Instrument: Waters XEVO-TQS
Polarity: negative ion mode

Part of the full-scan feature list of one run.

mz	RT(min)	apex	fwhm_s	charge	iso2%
232.647	16.57	1.3e7	61	-	-
172.916	16.57	1.3e7	34	-	-
256.783	16.57	1.2e7	95	-	-
257.039	16.57	1.1e7	66	-	-
257.167	16.57	1.0e7	63	-	-
292.825	16.57	9.7e6	240	-	-
118.817	16.57	9.2e6	47	-	-
254.606	16.57	7.1e6	95	-	-
292.569	16.57	7.0e6	55	-	-
314.910	16.57	5.6e6	53	-	-
280.853	16.57	5.2e6	234	-	-
315.039	16.57	5.2e6	55	-	-
257.359	16.57	5.1e6	32	-	-
232.839	16.62	1.7e7	45	-	-
338.725	16.62	9.9e6	237	-	-
292.633	16.62	9.0e6	90	-	-
173.236	16.62	8.7e6	26	-	-
232.391	16.62	8.2e6	24	-	-
283.606	16.62	7.1e6	248	-	-
119.073	16.62	6.7e6	82	-	-
196.540	16.62	6.3e6	53	-	-
284.438	16.62	5.1e6	26	-	-
233.031	16.66	1.9e7	42	-	-
232.967	16.66	1.8e7	34	-	-
232.775	16.66	1.8e7	40	-	-
233.096	16.66	1.6e7	53	-	-
233.160	16.66	1.5e7	53	-	-
257.103	16.66	1.1e7	63	-	-
232.519	16.66	1.1e7	37	-	-
292.697	16.66	1.1e7	37	-	-
233.224	16.66	1.0e7	42	-	-
292.761	16.66	9.6e6	92	-	-
292.889	16.66	9.5e6	229	-	-
233.288	16.66	6.8e6	37	-	-
314.975	16.66	5.7e6	40	-	-
197.308	16.66	5.0e6	47	-	-
234.696	16.66	4.5e6	40	-	-
232.903	16.71	1.7e7	42	-	-
232.711	16.71	1.5e7	45	-	-
232.583	16.71	1.4e7	61	-	-
310.749	16.71	9.1e6	250	-	-
256.462	16.71	8.4e6	92	-	-
185.208	16.71	5.7e6	37	-	-
314.782	16.71	5.3e6	105	-	-
217.219	16.71	5.0e6	16	-	-
234.952	16.71	4.5e6	71	-	-
233.928	16.71	4.4e6	18	-	-
256.911	16.75	1.2e7	97	-	-
280.917	16.75	6.6e6	50	-	-
276.884	16.75	5.4e6	92	-	-
217.027	16.75	5.0e6	50	-	-
140.777	16.75	4.5e6	79	-	-
234.760	16.75	4.5e6	71	-	-
155.246	16.75	4.3e6	87	-	-
256.718	16.79	1.1e7	84	-	-
256.526	16.79	9.1e6	90	-	-
235.080	16.79	5.5e6	50	-	-
292.441	16.79	5.3e6	47	-	-
196.476	16.79	5.0e6	45	-	-
292.953	16.84	9.1e6	227	-	-
314.847	16.84	5.7e6	87	-	-
336.868	16.84	4.7e6	92	-	-
294.809	16.84	4.6e6	50	-	-
339.557	16.88	5.7e6	100	-	-
198.781	16.93	5.0e6	240	-	-
216.899	16.93	4.9e6	103	-	-
242.250	16.97	4.5e6	34	-	-
256.398	17.01	6.6e6	216	-	-
256.655	17.06	9.8e6	90	-	-
235.016	17.06	4.6e6	66	-	-
241.418	17.10	5.5e6	374	-	-
117.153	17.15	4.5e6	82	-	-
338.917	17.19	9.6e6	300	-	-
140.841	17.19	5.4e6	321	-	-
184.888	17.19	4.9e6	245	-	-
277.076	17.19	4.4e6	87	-	-
310.813	17.23	1.0e7	319	-	-
221.060	17.23	4.5e6	95	-	-
311.070	17.28	1.1e7	374	-	-
216.835	17.28	5.5e6	108	-	-
178.742	17.32	9.6e6	292	-	-
255.630	17.32	6.4e6	68	-	-
114.592	17.32	4.7e6	97	-	-
77.073	17.36	4.4e6	148	-	-
338.853	17.41	1.2e7	47	-	-
297.242	17.41	5.8e6	213	-	-
293.593	17.41	4.5e6	34	-	-
325.345	17.45	1.2e7	292	-	-
311.454	17.45	8.0e6	53	-	-
293.465	17.45	5.9e6	379	-	-
337.060	17.45	4.6e6	92	-	-
269.202	17.50	5.5e6	361	-	-
184.696	17.50	4.8e6	42	-	-
264.657	17.50	4.6e6	111	-	-
255.694	17.50	4.5e6	42	-	-
137.960	17.50	4.3e6	337	-	-
325.089	17.54	1.4e7	408	-	-
255.182	17.58	1.9e7	269	-	-
255.054	17.58	1.8e7	285	-	-
283.030	17.58	1.7e7	311	-	-
325.473	17.58	9.7e6	266	-	-
283.222	17.63	1.6e7	298	-	-
277.204	17.63	4.9e6	61	-	-
77.137	17.63	4.5e6	26	-	-
283.094	17.67	1.8e7	271	-	-
283.286	17.67	1.6e7	274	-	-
283.158	17.67	1.6e7	295	-	-
282.838	17.67	1.4e7	298	-	-
283.542	17.67	1.1e7	290	-	-
283.670	17.67	5.7e6	195	-	-
283.350	17.72	1.6e7	269	-	-
142.762	17.72	4.7e6	237	-	-
226.950	17.76	5.3e6	287	-	-
137.768	17.76	4.6e6	242	-	-
269.266	17.76	4.4e6	100	-	-
170.868	17.80	7.8e6	240	-	-
281.365	17.80	5.9e6	61	-	-
281.045	17.80	5.4e6	203	-	-
282.966	17.85	1.6e7	263	-	-
199.229	17.85	5.6e6	253	-	-
138.088	17.85	5.3e6	58	-	-
339.493	17.89	8.1e6	84	-	-
277.012	17.89	5.1e6	61	-	-
217.155	17.89	5.0e6	90	-	-
283.414	17.94	1.5e7	287	-	-
281.109	17.94	5.4e6	71	-	-
283.862	17.94	4.7e6	34	-	-
212.993	17.94	4.6e6	97	-	-
256.078	17.94	4.5e6	140	-	-
339.045	17.98	1.0e7	237	-	-
311.390	17.98	8.0e6	350	-	-
157.295	17.98	7.1e6	250	-	-
171.380	17.98	6.4e6	245	-	-
297.114	17.98	6.0e6	377	-	-
275.092	17.98	5.6e6	229	-	-
143.338	17.98	4.6e6	287	-	-
297.370	18.02	5.7e6	237	-	-
179.062	18.07	1.2e7	295	-	-
178.870	18.07	1.0e7	277	-	-
281.173	18.07	5.2e6	219	-	-
198.717	18.07	4.5e6	155	-	-
338.981	18.11	1.0e7	300	-	-
293.017	18.11	9.4e6	311	-	-
296.986	18.11	6.3e6	253	-	-
325.601	18.11	5.4e6	379	-	-
283.990	18.11	4.5e6	124	-	-
293.529	18.11	4.4e6	111	-	-
254.798	18.16	1.5e7	300	-	-
325.409	18.16	1.1e7	327	-	-
178.614	18.16	7.4e6	126	-	-
293.081	18.20	1.1e7	240	-	-
293.209	18.20	9.4e6	285	-	-
293.337	18.20	8.8e6	105	-	-
171.060	18.20	7.8e6	287	-	-
310.557	18.20	5.4e6	148	-	-
255.246	18.24	1.8e7	300	-	-
254.862	18.24	1.7e7	340	-	-
254.670	18.24	1.1e7	237	-	-
339.365	18.24	1.0e7	311	-	-
255.118	18.29	1.9e7	292	-	-
310.941	18.29	1.1e7	340	-	-
339.301	18.29	9.4e6	319	-	-
338.789	18.29	8.1e6	277	-	-
339.429	18.29	7.6e6	221	-	-
170.996	18.29	7.5e6	292	-	-
199.165	18.29	6.2e6	240	-	-
94.552	18.29	4.4e6	45	-	-
275.220	18.29	4.3e6	174	-	-
296.602	18.33	4.9e6	21	-	-
311.646	18.33	4.7e6	47	-	-
213.057	18.33	4.4e6	90	-	-
143.018	18.37	6.3e6	198	-	-
269.010	18.37	6.0e6	321	-	-
275.156	18.37	4.5e6	224	-	-
227.142	18.42	9.9e6	16	-	-
170.932	18.42	7.0e6	242	-	-
143.274	18.42	6.4e6	213	-	-
227.206	18.42	6.2e6	224	-	-
137.896	18.42	5.6e6	337	-	-
297.434	18.42	4.4e6	47	-	-
282.902	18.46	1.5e7	258	-	-
178.934	18.46	1.2e7	274	-	-
179.126	18.46	1.1e7	321	-	-
198.909	18.46	7.7e6	111	-	-
311.518	18.46	6.3e6	408	-	-
157.359	18.46	6.3e6	285	-	-
151.021	18.46	6.1e6	166	-	-
212.929	18.46	5.0e6	29	-	-
254.734	18.51	1.2e7	324	-	-
198.973	18.51	6.6e6	134	-	-
136.296	18.51	6.5e6	361	-	-
274.836	18.51	6.3e6	192	-	-
311.582	18.51	4.4e6	32	-	-
325.217	18.55	1.4e7	277	-	-
282.774	18.55	1.2e7	258	-	-
310.877	18.55	1.0e7	303	-	-
199.101	18.55	6.1e6	321	-	-
179.190	18.59	9.7e6	290	-	-
170.804	18.59	6.6e6	261	-	-
151.085	18.59	5.5e6	221	-	-
226.758	18.59	5.3e6	224	-	-
280.981	18.59	4.9e6	184	-	-
171.124	18.64	7.7e6	256	-	-
170.740	18.64	6.9e6	316	-	-
264.849	18.64	6.4e6	277	-	-
157.423	18.64	5.2e6	229	-	-
114.656	18.64	5.0e6	155	-	-
253.197	18.64	4.7e6	13	-	-
256.014	18.64	4.7e6	245	-	-
135.591	18.73	9.7e6	248	-	-
339.173	18.73	9.7e6	314	-	-
325.537	18.73	8.3e6	211	-	-
265.233	18.73	7.2e6	187	-	-
143.146	18.73	7.1e6	229	-	-
276.948	18.73	5.6e6	140	-	-
142.826	18.73	5.1e6	266	-	-
119.265	18.73	5.0e6	134	-	-
184.952	18.73	5.0e6	250	-	-
268.754	18.73	4.9e6	187	-	-
213.249	18.73	4.3e6	100	-	-
255.310	18.77	1.7e7	263	-	-
133.991	18.77	1.3e7	116	-	-
134.311	18.77	9.1e6	116	-	-
293.401	18.77	7.3e6	211	-	-
338.661	18.77	6.9e6	277	-	-
227.270	18.77	6.3e6	269	-	-
284.438	18.77	4.4e6	26	-	-
254.990	18.81	2.0e7	303	-	-
134.183	18.81	1.4e7	97	-	-
133.927	18.81	1.3e7	126	-	-
133.735	18.81	1.1e7	105	-	-
339.109	18.81	1.0e7	263	-	-
178.678	18.81	8.7e6	279	-	-
284.246	18.81	5.7e6	145	-	-
142.890	18.81	5.5e6	300	-	-
170.676	18.81	5.1e6	316	-	-
255.950	18.81	5.1e6	145	-	-
277.012	18.81	5.1e6	158	-	-
185.272	18.81	4.7e6	63	-	-
324.705	18.86	1.1e7	282	-	-
179.254	18.86	8.7e6	258	-	-
274.900	18.86	6.8e6	324	-	-
133.543	18.86	6.0e6	111	-	-
256.206	18.86	5.1e6	187	-	-
199.421	18.86	5.0e6	50	-	-
283.478	18.90	1.2e7	285	-	-
178.998	18.90	1.2e7	261	-	-
255.566	18.90	9.6e6	287	-	-
179.318	18.90	7.7e6	282	-	-
150.957	18.90	6.1e6	303	-	-
199.357	18.90	4.8e6	82	-	-
168.627	18.90	4.4e6	169	-	-
325.153	18.95	1.5e7	308	-	-
255.502	18.95	1.2e7	271	-	-
338.597	18.95	8.9e6	40	-	-
282.646	18.95	6.4e6	261	-	-
199.037	18.95	6.4e6	316	-	-
267.474	18.95	4.9e6	97	-	-
133.799	18.99	1.2e7	137	-	-
134.247	18.99	1.2e7	108	-	-
241.034	18.99	8.7e6	219	-	-
133.671	18.99	8.6e6	121	-	-
133.607	18.99	8.6e6	95	-	-
134.375	18.99	6.3e6	100	-	-
156.655	18.99	5.8e6	361	-	-
241.930	18.99	5.0e6	13	-	-
213.057	18.99	4.9e6	58	-	-
310.365	18.99	4.8e6	26	-	-
178.806	19.03	1.0e7	290	-	-
157.231	19.03	8.1e6	295	-	-
156.847	19.03	8.1e6	303	-	-
171.252	19.03	7.8e6	213	-	-
142.954	19.03	6.3e6	256	-	-
227.334	19.03	5.7e6	153	-	-
283.734	19.03	5.2e6	200	-	-
134.119	19.08	1.4e7	97	-	-
133.863	19.08	1.3e7	111	-	-
265.297	19.08	6.7e6	266	-	-
297.050	19.08	6.7e6	161	-	-
297.306	19.08	5.4e6	177	-	-
199.293	19.08	4.6e6	327	-	-
134.055	19.12	1.5e7	116	-	-
77.009	19.12	4.9e6	34	-	-
274.580	19.12	4.6e6	140	-	-
255.438	19.17	1.4e7	316	-	-
136.232	19.17	8.3e6	266	-	-
171.188	19.17	7.5e6	150	-	-
178.550	19.17	5.6e6	208	-	-
269.394	19.17	5.1e6	47	-	-
276.756	19.17	4.9e6	192	-	-
150.637	19.17	4.4e6	66	-	-
95.128	19.17	4.3e6	134	-	-
311.005	19.21	1.1e7	356	-	-
156.911	19.21	7.4e6	298	-	-
227.014	19.21	6.5e6	337	-	-
269.074	19.21	6.3e6	279	-	-
150.893	19.21	6.1e6	124	-	-
281.237	19.21	5.7e6	53	-	-
141.033	19.21	5.4e6	416	-	-
325.665	19.21	4.3e6	29	-	-
143.082	19.25	7.0e6	137	-	-
171.316	19.25	5.8e6	287	-	-
256.078	19.25	4.8e6	29	-	-
277.076	19.25	4.5e6	158	-	-
157.167	19.30	9.3e6	269	-	-
296.794	19.30	6.1e6	358	-	-
254.926	19.34	1.7e7	361	-	-
265.169	19.34	6.9e6	308	-	-
179.382	19.34	6.3e6	132	-	-
296.858	19.34	5.4e6	369	-	-
255.374	19.38	1.6e7	300	-	-
311.133	19.38	1.1e7	340	-	-
267.346	19.38	7.4e6	271	-	-
274.964	19.38	5.9e6	385	-	-
226.886	19.38	5.7e6	229	-	-
268.946	19.38	4.9e6	374	-	-
212.993	19.38	4.7e6	103	-	-
185.272	19.38	4.5e6	82	-	-
324.833	19.43	1.2e7	398	-	-
293.145	19.43	9.8e6	277	-	-
293.273	19.43	9.6e6	303	-	-
156.975	19.43	8.5e6	295	-	-
275.028	19.43	6.2e6	329	-	-
197.244	19.43	5.2e6	171	-	-
157.103	19.47	8.0e6	290	-	-
227.398	19.47	5.5e6	285	-	-
311.582	19.47	4.4e6	90	-	-
325.025	19.52	1.5e7	290	-	-
339.237	19.52	1.0e7	277	-	-
310.557	19.52	5.7e6	208	-	-
138.088	19.52	4.8e6	108	-	-
157.039	19.56	8.2e6	295	-	-
268.818	19.56	5.5e6	129	-	-
169.267	19.56	4.9e6	116	-	-
220.996	19.56	4.5e6	148	-	-
185.080	19.60	5.6e6	237	-	-
221.060	19.60	4.9e6	121	-	-
225.029	19.60	4.3e6	18	-	-
296.922	19.65	6.1e6	250	-	-
297.178	19.65	6.0e6	314	-	-
256.334	19.65	6.0e6	240	-	-
264.593	19.65	4.4e6	87	-	-
199.357	19.69	4.9e6	55	-	-
325.281	19.74	1.4e7	366	-	-
185.016	19.74	7.1e6	163	-	-
284.054	19.74	5.0e6	213	-	-
213.121	19.74	4.8e6	166	-	-
274.772	19.78	6.4e6	263	-	-
151.213	19.78	5.2e6	187	-	-
242.314	19.78	5.0e6	84	-	-
309.597	19.78	4.4e6	95	-	-
311.326	19.82	1.2e7	229	-	-
311.198	19.82	1.0e7	282	-	-
267.282	19.82	8.7e6	327	-	-
312.158	19.82	5.0e6	18	-	-
184.824	19.82	4.9e6	340	-	-
241.866	19.82	4.7e6	79	-	-
325.729	19.82	4.4e6	145	-	-
282.710	19.87	1.1e7	261	-	-
324.641	19.87	1.0e7	208	-	-
311.262	19.87	1.0e7	253	-	-
324.769	19.91	1.1e7	250	-	-
292.569	19.91	5.2e6	132	-	-
311.838	19.91	4.9e6	34	-	-
324.961	19.96	1.3e7	332	-	-
116.897	19.96	6.9e6	234	-	-
269.266	19.96	6.0e6	192	-	-
233.096	19.96	4.6e6	18	-	-
337.124	19.96	4.4e6	29	-	-
241.354	20.00	6.5e6	103	-	-
310.237	20.00	5.8e6	364	-	-
309.725	20.00	5.3e6	263	-	-
256.078	20.04	5.6e6	87	-	-
309.853	20.04	5.4e6	295	-	-
310.301	20.04	4.9e6	292	-	-
276.884	20.04	4.8e6	113	-	-
226.822	20.04	4.8e6	311	-	-
220.932	20.04	4.6e6	111	-	-
274.644	20.04	4.5e6	242	-	-
156.719	20.09	8.0e6	76	-	-
119.201	20.09	4.6e6	126	-	-
324.897	20.13	1.5e7	300	-	-
325.985	20.18	5.6e6	153	-	-
269.330	20.26	5.5e6	198	-	-
309.661	20.26	4.4e6	200	-	-
256.142	20.31	5.1e6	234	-	-
256.655	20.31	4.7e6	34	-	-
227.078	20.35	6.0e6	306	-	-
141.225	20.35	4.8e6	179	-	-
277.140	20.35	4.6e6	274	-	-
220.804	20.39	5.1e6	21	-	-
225.221	20.44	5.0e6	47	-	-
274.708	20.44	5.0e6	126	-	-
310.685	20.48	9.4e6	321	-	-
151.149	20.48	5.6e6	211	-	-
268.818	20.57	4.7e6	148	-	-
326.177	20.57	4.6e6	76	-	-
269.138	20.61	5.5e6	369	-	-
185.144	20.66	5.8e6	348	-	-
116.448	20.66	4.3e6	40	-	-
